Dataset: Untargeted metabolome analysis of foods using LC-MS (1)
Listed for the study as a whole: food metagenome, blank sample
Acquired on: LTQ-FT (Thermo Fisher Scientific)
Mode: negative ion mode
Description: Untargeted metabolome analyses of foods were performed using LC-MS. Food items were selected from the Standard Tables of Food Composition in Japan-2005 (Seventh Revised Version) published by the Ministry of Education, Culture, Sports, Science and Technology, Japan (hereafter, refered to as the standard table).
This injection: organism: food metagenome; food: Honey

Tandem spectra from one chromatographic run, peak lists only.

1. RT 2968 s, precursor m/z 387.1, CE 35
MINOR (0-15%): m/z 368.0, 367.3, 327.1, 323.0, 329.3, 262.9, 297.3, 346.6, 325.3, 267.2
MAJOR (15-100%): m/z 341.1, 225.0, 343.0, 369.2

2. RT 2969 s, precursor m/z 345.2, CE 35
MINOR (0-15%): m/z 161.0, 100.9, 302.3, 183.0, 184.0, 301.2, 329.2
MAJOR (15-100%): m/z 256.2, 328.2, 327.2, 255.1, 143.0, 112.9, 144.1

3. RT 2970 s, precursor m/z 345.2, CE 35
MINOR (0-15%): m/z 183.1, 112.9, 160.9, 301.1, 101.0, 283.2, 285.2, 299.1
MAJOR (15-100%): m/z 255.1, 327.1, 143.0

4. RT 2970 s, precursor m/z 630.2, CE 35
MINOR (0-15%): m/z 358.2, 332.2, 359.3, 333.3, 520.4
MAJOR (15-100%): m/z 468.3, 494.3, 469.3, 495.4

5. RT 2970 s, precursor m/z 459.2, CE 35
MINOR (0-15%): m/z 441.1, 139.0, 413.2, 421.3, 363.1, 179.0, 415.3, 423.1, 299.2, 297.2, 371.1, 387.3, 205.2
MAJOR (15-100%): m/z 279.1

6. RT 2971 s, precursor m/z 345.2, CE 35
MINOR (0-15%): m/z 161.1, 184.1, 301.2, 185.1
MAJOR (15-100%): m/z 256.1, 328.1, 327.2, 142.9, 255.1, 113.0, 329.2, 100.9, 144.0, 183.1

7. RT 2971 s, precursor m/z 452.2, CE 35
MINOR (0-15%): m/z 300.0, 364.4, 407.3, 256.2
MAJOR (15-100%): m/z 408.2

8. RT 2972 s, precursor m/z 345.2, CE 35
MINOR (0-15%): m/z 112.9, 161.0, 301.2, 283.2, 309.2, 101.0
MAJOR (15-100%): m/z 255.1, 327.1, 142.9, 183.1

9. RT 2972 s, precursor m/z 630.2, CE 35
MINOR (0-15%): m/z 358.2, 332.3, 359.3, 333.3, 520.4
MAJOR (15-100%): m/z 468.3, 494.3, 469.4, 495.3

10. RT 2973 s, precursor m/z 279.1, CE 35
MINOR (0-15%): m/z 261.0, 169.1, 168.1, 233.0, 217.1, 163.1, 219.1, 151.1, 175.2, 191.2
MAJOR (15-100%): m/z 139.0, 235.1, 249.1, 205.1

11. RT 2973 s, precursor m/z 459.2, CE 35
MINOR (0-15%): m/z 423.3, 413.1, 415.2, 441.4, 440.7, 139.1, 421.0, 205.2, 249.1, 422.6, 297.4, 368.8, 399.2
MAJOR (15-100%): m/z 279.1

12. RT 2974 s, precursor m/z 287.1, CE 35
MINOR (0-15%): m/z 125.0, 258.1, 243.2, 179.0, 143.1, 160.9, 287.3, 197.1, 185.1, 211.2, 113.0
MAJOR (15-100%): m/z 257.1, 269.2, 256.1

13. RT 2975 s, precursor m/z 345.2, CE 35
MINOR (0-15%): m/z 143.1, 161.0, 301.1, 227.2, 285.1, 186.2, 239.1, 125.0, 199.1
MAJOR (15-100%): m/z 185.1, 329.3, 287.2, 257.2, 311.3

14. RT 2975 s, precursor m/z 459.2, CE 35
MINOR (0-15%): m/z 441.3, 413.1, 421.2, 397.4, 415.3, 440.2, 178.9, 249.1, 369.2, 205.2, 277.6, 297.3
MAJOR (15-100%): m/z 279.1, 423.1

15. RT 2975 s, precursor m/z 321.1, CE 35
MINOR (0-15%): m/z 277.1, 200.2, 275.2
MAJOR (15-100%): m/z 215.1, 221.2

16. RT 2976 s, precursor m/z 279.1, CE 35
MINOR (0-15%): m/z 261.2, 217.0, 169.0, 219.1, 233.0, 167.9, 177.1, 231.0, 189.0, 180.0
MAJOR (15-100%): m/z 139.1, 235.1, 205.0, 249.0

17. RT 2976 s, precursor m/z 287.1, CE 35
MINOR (0-15%): m/z 124.9, 243.0, 258.1, 142.8, 215.1, 287.1, 209.0, 160.9, 239.1, 259.2, 251.1
MAJOR (15-100%): m/z 257.1, 269.2, 256.1

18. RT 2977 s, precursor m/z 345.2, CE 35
MINOR (0-15%): m/z 311.3, 257.2, 161.0, 143.0, 239.1, 227.1, 199.2, 303.1
MAJOR (15-100%): m/z 185.1, 329.3, 287.2

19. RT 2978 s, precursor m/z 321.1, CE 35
MINOR (0-15%): m/z 277.1, 200.2, 275.0
MAJOR (15-100%): m/z 215.1, 221.1

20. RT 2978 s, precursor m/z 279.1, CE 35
MINOR (0-15%): m/z 187.1, 219.2, 233.1, 168.1, 189.0, 175.0, 243.2, 177.1
MAJOR (15-100%): m/z 139.1, 235.1, 249.1, 205.2, 261.1, 169.1

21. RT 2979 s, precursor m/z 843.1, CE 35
MAJOR (15-100%): m/z 825.2, 797.5, 827.1, 662.5, 812.6, 819.4, 735.5, 632.2, 361.4, 671.8, 798.4, 559.5, 664.6, 713.3

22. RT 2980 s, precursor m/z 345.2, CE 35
MINOR (0-15%): m/z 311.2, 257.2, 142.9, 227.2, 161.0, 256.4, 239.2, 199.2
MAJOR (15-100%): m/z 185.1, 329.2, 287.2

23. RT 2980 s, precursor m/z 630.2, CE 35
MINOR (0-15%): m/z 358.2, 332.3, 520.2
MAJOR (15-100%): m/z 468.3, 494.3

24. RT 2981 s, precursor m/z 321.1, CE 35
MINOR (0-15%): m/z 277.1, 200.2
MAJOR (15-100%): m/z 215.1, 221.1

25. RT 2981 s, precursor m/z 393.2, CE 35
MINOR (0-15%): m/z 185.1, 231.1, 357.1
MAJOR (15-100%): m/z 347.1, 349.1, 297.0, 365.1, 287.0, 364.3, 375.1, 383.8, 275.1, 363.2, 361.2

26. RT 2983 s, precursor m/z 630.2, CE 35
MINOR (0-15%): m/z 358.2, 332.2
MAJOR (15-100%): m/z 468.3, 494.3

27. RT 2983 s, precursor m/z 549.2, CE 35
MINOR (0-15%): m/z 429.3, 531.3, 505.3, 385.3, 387.2, 519.4, 489.0, 453.4, 445.3, 369.5, 262.8, 425.1
MAJOR (15-100%): m/z 503.3, 459.3

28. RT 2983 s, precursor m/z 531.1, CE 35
MINOR (0-15%): m/z 173.0, 366.4, 486.6
MAJOR (15-100%): m/z 367.3, 513.2, 351.2, 339.2, 191.1, 511.1, 501.2, 215.1, 487.5, 325.0, 308.0

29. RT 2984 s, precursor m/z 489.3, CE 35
MINOR (0-15%): m/z 444.3, 393.1, 443.3, 239.2, 251.3, 399.1, 369.3, 380.8
MAJOR (15-100%): m/z 309.2, 471.2, 327.3, 291.3, 445.3, 273.3

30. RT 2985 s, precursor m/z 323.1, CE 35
MINOR (0-15%): m/z 217.0, 203.1, 235.1
MAJOR (15-100%): m/z 160.9, 233.0, 305.1, 112.9, 143.0, 221.1, 216.1, 215.1, 277.1, 100.9, 179.0

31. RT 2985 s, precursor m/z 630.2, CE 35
MINOR (0-15%): m/z 358.2, 332.4, 486.1, 466.9, 485.4
MAJOR (15-100%): m/z 468.4, 494.3

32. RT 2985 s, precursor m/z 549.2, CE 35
MINOR (0-15%): m/z 505.2, 489.2, 429.3, 369.2, 393.3, 530.3, 517.5, 518.3, 513.1, 469.6, 173.1
MAJOR (15-100%): m/z 503.3, 459.3, 531.2

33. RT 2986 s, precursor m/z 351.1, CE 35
MINOR (0-15%): m/z 323.2, 333.0, 307.3, 179.0, 315.1, 321.2, 232.2, 160.8, 331.6, 153.2, 289.4, 286.9
MAJOR (15-100%): m/z 305.1, 172.9

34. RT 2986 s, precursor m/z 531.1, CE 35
MINOR (0-15%): m/z 357.2, 325.1, 308.1, 471.3, 352.2
MAJOR (15-100%): m/z 513.1, 367.2, 351.1, 339.2, 215.1, 501.2, 511.2, 191.1, 173.1

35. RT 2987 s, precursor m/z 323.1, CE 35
MINOR (0-15%): m/z 178.9, 277.2, 235.2, 203.2
MAJOR (15-100%): m/z 161.0, 233.0, 305.2, 113.0, 142.9, 221.1, 101.0, 215.2, 216.1, 217.2

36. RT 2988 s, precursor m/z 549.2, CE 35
MINOR (0-15%): m/z 369.3, 453.2, 429.0, 456.7, 387.3, 343.0, 450.2, 208.1
MAJOR (15-100%): m/z 503.1, 459.3, 531.2, 503.8, 489.4, 505.2

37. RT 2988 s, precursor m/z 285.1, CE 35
MINOR (0-15%): m/z 257.1, 255.1, 207.2, 197.3, 269.3, 256.0, 181.0, 270.1, 177.1, 166.8
MAJOR (15-100%): m/z 267.1, 239.1, 241.2, 221.1

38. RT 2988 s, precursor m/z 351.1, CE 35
MINOR (0-15%): m/z 173.0, 307.1, 333.2, 323.1, 215.2, 153.1, 321.3, 245.1, 178.9, 160.9
MAJOR (15-100%): m/z 305.0

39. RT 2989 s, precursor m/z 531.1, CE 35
MINOR (0-15%): m/z 325.1, 511.2, 366.6, 173.0, 177.0, 343.1, 352.1
MAJOR (15-100%): m/z 513.1, 367.3, 339.2, 351.1, 215.1, 501.3, 191.0

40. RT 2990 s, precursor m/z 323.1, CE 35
MINOR (0-15%): m/z 235.1, 119.0
MAJOR (15-100%): m/z 161.0, 233.1, 305.2, 216.2, 113.0, 143.0, 217.2, 179.0, 100.9, 221.1, 277.1, 215.1

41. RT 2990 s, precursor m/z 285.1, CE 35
MINOR (0-15%): m/z 183.3, 269.9, 195.0, 217.2, 191.2, 169.3, 226.1, 171.1, 249.3
MAJOR (15-100%): m/z 267.2, 241.2, 239.0, 221.0, 257.0

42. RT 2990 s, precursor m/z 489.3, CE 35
MINOR (0-15%): m/z 445.2, 157.1, 443.3, 251.3, 363.2, 453.2, 221.2, 323.1, 229.3
MAJOR (15-100%): m/z 309.3, 471.3, 291.2, 327.4, 273.2

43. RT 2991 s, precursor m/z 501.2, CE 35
MINOR (0-15%): m/z 457.3, 455.3, 215.1, 339.3, 381.2, 411.2, 483.3, 470.8, 405.3
MAJOR (15-100%): m/z 321.2

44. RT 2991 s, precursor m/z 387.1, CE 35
MINOR (0-15%): m/z 343.1, 297.1, 299.2, 355.2, 357.0, 303.0, 351.4, 179.1, 281.5, 370.2
MAJOR (15-100%): m/z 341.2, 225.1, 369.2, 327.2

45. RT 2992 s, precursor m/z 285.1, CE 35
MINOR (0-15%): m/z 249.2, 213.2, 197.0, 257.2, 269.1, 268.2, 238.5, 256.5, 285.1, 225.1
MAJOR (15-100%): m/z 267.1, 221.1, 241.0, 239.2

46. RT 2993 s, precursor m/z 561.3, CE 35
MINOR (0-15%): m/z 405.3, 541.5, 286.9, 369.3, 317.1, 544.2, 472.0
MAJOR (15-100%): m/z 321.2, 543.3, 465.2, 423.5, 517.0, 504.1, 351.4

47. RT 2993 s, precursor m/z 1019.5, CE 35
MAJOR (15-100%): m/z 899.4, 869.7, 932.3, 866.3, 829.3, 975.4, 893.4, 732.6, 349.1, 539.0, 1001.4, 929.5, 838.9, 971.8

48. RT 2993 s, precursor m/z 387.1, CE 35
MINOR (0-15%): m/z 299.3, 369.2, 343.3, 296.7, 351.5, 368.5, 355.3, 284.2, 344.3, 357.2, 325.4
MAJOR (15-100%): m/z 341.1, 225.1, 326.9

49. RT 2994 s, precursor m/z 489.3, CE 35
MINOR (0-15%): m/z 239.3, 429.3, 157.0, 233.3, 221.3, 273.3, 472.5, 251.2
MAJOR (15-100%): m/z 309.3, 471.4, 291.3, 443.2, 327.3, 445.3

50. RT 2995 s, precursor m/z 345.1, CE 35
MINOR (0-15%): m/z 183.1, 285.2, 113.1, 299.0, 300.9, 125.1
MAJOR (15-100%): m/z 255.2, 327.1, 142.9

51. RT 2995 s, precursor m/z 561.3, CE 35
MINOR (0-15%): m/z 501.8, 544.5, 215.1, 397.4
MAJOR (15-100%): m/z 321.3, 543.3, 517.3, 465.2, 320.6, 455.5, 423.6, 462.8, 351.1, 492.8

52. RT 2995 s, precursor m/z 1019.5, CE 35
MINOR (0-15%): m/z 959.2, 839.0, 490.3, 779.5
MAJOR (15-100%): m/z 873.5, 963.4, 791.4, 864.1, 975.6, 1000.4, 896.1, 441.3, 724.4, 843.1

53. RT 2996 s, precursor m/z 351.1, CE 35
MINOR (0-15%): m/z 323.3, 173.0, 333.4, 321.0, 332.5, 307.1, 161.1, 179.0, 143.0, 306.1
MAJOR (15-100%): m/z 305.1

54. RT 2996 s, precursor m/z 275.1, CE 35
MINOR (0-15%): m/z 231.1, 138.0, 259.2, 215.0, 213.2, 186.9, 167.3, 243.0, 241.0
MAJOR (15-100%): m/z 257.2, 239.1

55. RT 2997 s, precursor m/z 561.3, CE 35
MINOR (0-15%): m/z 215.2, 355.4
MAJOR (15-100%): m/z 321.2, 543.4, 517.5, 499.5, 423.3, 455.5, 501.1, 541.6, 473.4, 405.1, 427.1, 515.4

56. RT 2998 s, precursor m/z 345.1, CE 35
MINOR (0-15%): m/z 183.1, 285.1, 299.2
MAJOR (15-100%): m/z 255.2, 327.1, 142.9

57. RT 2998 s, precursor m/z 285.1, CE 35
MINOR (0-15%): m/z 221.1, 271.0, 175.2, 241.5, 270.2, 249.2
MAJOR (15-100%): m/z 257.2, 222.0, 256.1, 268.1, 240.2, 242.2, 269.0, 267.2

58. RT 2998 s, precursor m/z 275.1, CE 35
MINOR (0-15%): m/z 239.1, 213.2, 231.0, 229.2, 259.2, 100.8
MAJOR (15-100%): m/z 257.1

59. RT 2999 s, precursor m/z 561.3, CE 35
MAJOR (15-100%): m/z 544.3, 321.2, 518.4, 519.4, 322.1, 403.2, 278.4, 456.2, 216.1, 309.0, 358.3, 547.2, 453.2, 423.1

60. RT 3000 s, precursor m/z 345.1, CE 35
MINOR (0-15%): m/z 183.0, 112.9, 285.2
MAJOR (15-100%): m/z 255.1, 143.0, 327.1

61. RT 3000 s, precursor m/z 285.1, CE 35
MINOR (0-15%): m/z 269.1, 166.1, 196.2, 249.2, 267.3, 170.0
MAJOR (15-100%): m/z 257.2, 240.0, 222.2, 256.1, 268.2, 258.0, 241.1, 242.2

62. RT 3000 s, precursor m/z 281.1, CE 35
MINOR (0-15%): m/z 219.2, 153.0, 193.1, 263.1
MAJOR (15-100%): m/z 221.1, 237.2

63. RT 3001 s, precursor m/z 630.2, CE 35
MINOR (0-15%): m/z 332.2, 359.4, 333.2
MAJOR (15-100%): m/z 468.3, 494.3, 469.3, 495.4, 358.3

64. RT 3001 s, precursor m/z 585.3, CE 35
MAJOR (15-100%): m/z 345.3, 567.5, 565.5, 423.4, 411.2, 311.1, 435.3, 539.3, 525.5, 251.0, 523.1, 509.4, 300.3, 513.9

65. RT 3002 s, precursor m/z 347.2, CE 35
MINOR (0-15%): m/z 311.2, 143.0, 203.1, 285.4, 317.3, 100.9, 257.2, 256.2
MAJOR (15-100%): m/z 161.0, 287.2, 329.2, 185.1

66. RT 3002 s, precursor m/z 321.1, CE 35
MINOR (0-15%): m/z 277.2, 200.1
MAJOR (15-100%): m/z 215.1, 221.2

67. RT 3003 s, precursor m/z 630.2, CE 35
MINOR (0-15%): m/z 358.2, 332.3, 333.3, 520.3, 359.2
MAJOR (15-100%): m/z 468.3, 494.3, 469.3, 495.2

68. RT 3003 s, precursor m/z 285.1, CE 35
MAJOR (15-100%): m/z 240.1, 257.1, 241.8, 222.2, 242.5, 196.3, 256.0

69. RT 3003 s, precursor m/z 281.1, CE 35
MINOR (0-15%): m/z 219.2, 153.1, 263.1
MAJOR (15-100%): m/z 221.2, 237.2

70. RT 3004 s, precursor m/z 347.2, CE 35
MINOR (0-15%): m/z 143.0, 203.1, 311.2, 100.9, 317.2, 285.3, 257.2
MAJOR (15-100%): m/z 161.0, 329.2, 287.3, 185.1

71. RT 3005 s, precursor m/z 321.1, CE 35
MINOR (0-15%): m/z 277.2, 200.2
MAJOR (15-100%): m/z 215.1, 221.1

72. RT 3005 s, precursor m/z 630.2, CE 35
MINOR (0-15%): m/z 358.2, 332.3, 359.3, 520.3, 333.4
MAJOR (15-100%): m/z 468.3, 494.3, 469.3, 495.2

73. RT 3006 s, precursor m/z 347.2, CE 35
MINOR (0-15%): m/z 186.2, 283.3, 312.2, 143.0, 204.1, 203.3
MAJOR (15-100%): m/z 329.3, 160.9, 287.2, 162.0, 288.3, 330.4, 185.1, 285.4

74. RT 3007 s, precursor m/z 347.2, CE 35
MINOR (0-15%): m/z 143.0, 203.2, 311.3, 257.1, 285.3, 101.0, 317.2
MAJOR (15-100%): m/z 161.0, 287.2, 329.2, 185.1

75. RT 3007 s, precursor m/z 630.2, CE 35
MINOR (0-15%): m/z 358.2, 332.2, 520.4
MAJOR (15-100%): m/z 468.3, 494.2

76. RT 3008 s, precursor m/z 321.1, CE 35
MINOR (0-15%): m/z 277.2, 200.1
MAJOR (15-100%): m/z 215.1, 221.1

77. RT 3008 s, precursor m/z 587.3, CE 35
MAJOR (15-100%): m/z 569.1, 347.2, 425.3, 543.3, 334.8, 389.4, 197.2, 541.7, 493.4, 527.4, 551.3, 407.2, 554.9, 298.2

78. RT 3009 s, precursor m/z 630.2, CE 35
MINOR (0-15%): m/z 332.2, 520.4
MAJOR (15-100%): m/z 468.3, 494.3, 358.3

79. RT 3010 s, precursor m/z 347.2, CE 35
MINOR (0-15%): m/z 312.3, 311.2, 286.3, 186.1, 283.4, 142.9
MAJOR (15-100%): m/z 329.3, 161.0, 287.2, 162.0, 330.3, 185.0, 288.2, 285.3

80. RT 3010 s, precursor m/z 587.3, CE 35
MAJOR (15-100%): m/z 425.2, 569.3, 541.3, 570.3, 551.2, 491.2, 498.0, 437.0, 518.5, 251.0, 454.6, 421.3, 464.6, 303.1

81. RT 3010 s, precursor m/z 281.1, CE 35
MINOR (0-15%): m/z 219.1, 263.2, 167.1, 179.1
MAJOR (15-100%): m/z 221.1, 237.1

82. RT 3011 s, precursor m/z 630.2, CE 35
MINOR (0-15%): m/z 358.2, 332.2
MAJOR (15-100%): m/z 468.4, 494.3

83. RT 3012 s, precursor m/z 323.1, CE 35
MINOR (0-15%): m/z 277.1, 279.2, 203.0, 119.0, 215.2, 130.8
MAJOR (15-100%): m/z 160.9, 233.1, 305.1, 113.0, 143.0, 101.0, 221.1, 179.0

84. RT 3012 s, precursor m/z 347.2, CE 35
MINOR (0-15%): m/z 186.1, 286.3, 142.9, 317.5, 283.3
MAJOR (15-100%): m/z 287.3, 161.1, 329.3, 288.3, 330.3, 162.0, 185.1, 285.3, 312.3

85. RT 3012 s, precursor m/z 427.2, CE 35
MAJOR (15-100%): m/z 409.3, 382.2, 380.7, 247.1, 408.4, 391.1, 324.9, 383.4, 187.1, 265.2, 367.2, 347.1, 381.4, 392.2

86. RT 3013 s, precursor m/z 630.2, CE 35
MINOR (0-15%): m/z 359.3, 358.2, 332.4, 333.3, 521.3, 360.2
MAJOR (15-100%): m/z 469.3, 495.3, 468.4, 494.3, 496.3, 470.4

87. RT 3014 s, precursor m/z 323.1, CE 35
MINOR (0-15%): m/z 277.1, 203.0, 178.9, 235.1, 293.1, 279.1, 119.0
MAJOR (15-100%): m/z 161.0, 233.0, 305.2, 113.0, 142.9, 221.0, 100.9

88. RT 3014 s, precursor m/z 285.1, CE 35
MINOR (0-15%): m/z 255.0, 223.2, 205.1, 270.2, 257.3, 197.1, 142.9, 249.0, 113.1, 86.9
MAJOR (15-100%): m/z 267.0, 221.1, 241.1, 239.0

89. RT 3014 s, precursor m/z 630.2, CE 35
MINOR (0-15%): m/z 359.3, 332.3, 358.1, 333.3, 360.2, 521.4
MAJOR (15-100%): m/z 469.3, 495.3, 468.3, 494.4, 470.3, 496.4

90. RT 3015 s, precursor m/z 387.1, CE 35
MINOR (0-15%): m/z 326.9, 311.3, 343.3, 296.9, 359.3, 351.2, 322.7, 342.6, 325.3, 355.2, 178.9
MAJOR (15-100%): m/z 341.2, 369.2, 225.0

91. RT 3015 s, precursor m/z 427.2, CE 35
MAJOR (15-100%): m/z 409.2, 383.4, 381.2, 382.7, 391.2, 279.3, 407.4, 347.3, 351.1, 337.0, 265.4, 325.5, 247.3, 232.3
